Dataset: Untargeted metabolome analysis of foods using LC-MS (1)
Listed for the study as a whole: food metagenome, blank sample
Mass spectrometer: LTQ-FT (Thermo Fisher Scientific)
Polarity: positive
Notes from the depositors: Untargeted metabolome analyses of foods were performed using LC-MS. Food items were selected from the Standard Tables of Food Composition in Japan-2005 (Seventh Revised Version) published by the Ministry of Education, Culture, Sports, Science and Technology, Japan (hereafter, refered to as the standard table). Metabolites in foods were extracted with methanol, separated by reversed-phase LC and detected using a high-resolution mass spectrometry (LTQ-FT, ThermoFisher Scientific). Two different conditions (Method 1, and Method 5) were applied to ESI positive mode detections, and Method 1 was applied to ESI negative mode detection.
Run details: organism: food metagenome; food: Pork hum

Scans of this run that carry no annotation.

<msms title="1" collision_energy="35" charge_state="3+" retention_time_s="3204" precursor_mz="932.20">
<mz_values>1962.87 1992.19 1989.24 1980.64 893.15 1975.40 1996.06 1282.64 1969.47 1840.86 1177.70 1989.85 1027.15 1993.25 1931.83 1151.94 1074.96 1867.05</mz_values>
<intensity_values>999 306 238 218 199 189 132 129 123 113 111 106 103 89 83 67 67 66</intensity_values>
</msms>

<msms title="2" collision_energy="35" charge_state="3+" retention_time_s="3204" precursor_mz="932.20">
<mz_values>1974.77 893.51 1283.14 1027.50 1998.25 1178.04 1905.20 1952.79 1985.35 1283.81 1997.18 1994.61 1920.60 822.69 1993.77 1991.97 1986.04 766.10</mz_values>
<intensity_values>999 859 608 510 490 478 418 407 304 292 259 251 230 230 222 174 149 147</intensity_values>
</msms>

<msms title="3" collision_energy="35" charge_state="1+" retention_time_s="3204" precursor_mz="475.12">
<mz_values>271.10</mz_values>
<intensity_values>999</intensity_values>
</msms>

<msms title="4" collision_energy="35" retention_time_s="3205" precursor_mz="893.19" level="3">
<mz_values>851.04 822.47 817.76 780.36 801.24 849.41 855.68 861.90 496.22 668.06 253.21 744.60 692.33 559.99 845.65 787.61 455.18 730.38</mz_values>
<intensity_values>999 928 680 658 626 620 502 495 301 290 267 256 210 205 199 188 178 175</intensity_values>
</msms>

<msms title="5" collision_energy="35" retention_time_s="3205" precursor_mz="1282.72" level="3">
<mz_values>1227.12 1112.31 1218.88 1230.93 1205.73 897.46 608.05 946.22 1009.19 1169.65 776.53 1203.58 980.26 1241.78 783.38 751.64 801.13 1132.73</mz_values>
<intensity_values>999 639 590 574 509 452 416 331 284 220 192 182 179 179 169 154 136 97</intensity_values>
</msms>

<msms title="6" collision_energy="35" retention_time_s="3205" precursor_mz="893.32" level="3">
<mz_values>822.23 765.95 855.58 801.06 730.43 670.51 672.42 787.40 864.78 808.64 625.48 421.27 667.75 512.51 856.83 410.64</mz_values>
<intensity_values>999 429 277 252 234 230 226 198 178 160 151 143 125 123 121 79</intensity_values>
</msms>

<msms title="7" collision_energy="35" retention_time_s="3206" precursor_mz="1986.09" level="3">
<mz_values>1977.49 1888.83 1959.24 1971.29 1920.66 1973.66 1978.58 1817.85 1976.10 1893.23 1923.16 1783.21 1917.75 1985.72 1975.07 1981.05 1963.85 1952.98</mz_values>
<intensity_values>999 816 749 653 369 290 264 254 203 183 169 150 141 140 139 136 130 126</intensity_values>
</msms>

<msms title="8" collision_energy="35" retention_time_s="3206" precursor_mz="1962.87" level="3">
<mz_values>1946.85 1901.63 1913.32 1915.86 1928.19 1909.24 1750.00 1934.12 1947.68 1922.44 1953.24 1932.89 1960.90 1868.22 1923.15 1936.61 1845.44 1939.08</mz_values>
<intensity_values>999 928 900 789 768 757 486 379 327 275 259 255 250 242 227 195 169 160</intensity_values>
</msms>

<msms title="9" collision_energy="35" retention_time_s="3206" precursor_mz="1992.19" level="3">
<mz_values>1955.74 1989.07 1902.18 1972.34 1992.31 1956.59 1850.47 1871.99 1984.79 1899.14 1968.90 1935.48 1897.55 1925.46 1738.45 1964.45 1987.09 1976.48</mz_values>
<intensity_values>999 436 385 365 345 253 208 194 180 177 158 146 132 118 110 95 95 94</intensity_values>
</msms>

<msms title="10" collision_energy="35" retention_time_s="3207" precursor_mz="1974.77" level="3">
<mz_values>1901.33 1893.72 1967.60 1969.24 1972.96 1928.12 1964.54 1959.83 1922.18 1948.57 1934.17 1966.66 1963.84 1868.43 1852.14 1950.97</mz_values>
<intensity_values>999 353 349 292 209 139 127 85 74 63 62 42 40 37 37 36</intensity_values>
</msms>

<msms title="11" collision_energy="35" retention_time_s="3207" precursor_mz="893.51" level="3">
<mz_values>855.45 822.73 856.19 851.02 625.28 766.16 667.87 658.85 857.47 828.57 785.41 864.60 786.95 484.55 757.57 707.89 796.15 846.46</mz_values>
<intensity_values>999 664 300 219 181 143 140 129 126 108 107 106 105 89 88 81 79 74</intensity_values>
</msms>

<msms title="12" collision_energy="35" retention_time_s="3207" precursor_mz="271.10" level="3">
<mz_values>215.02 152.99 243.14 148.93 253.08 224.98 145.01 271.19 186.92 158.95 203.04 229.13 197.09</mz_values>
<intensity_values>999 620 552 287 236 130 100 99 80 77 53 36 32</intensity_values>
</msms>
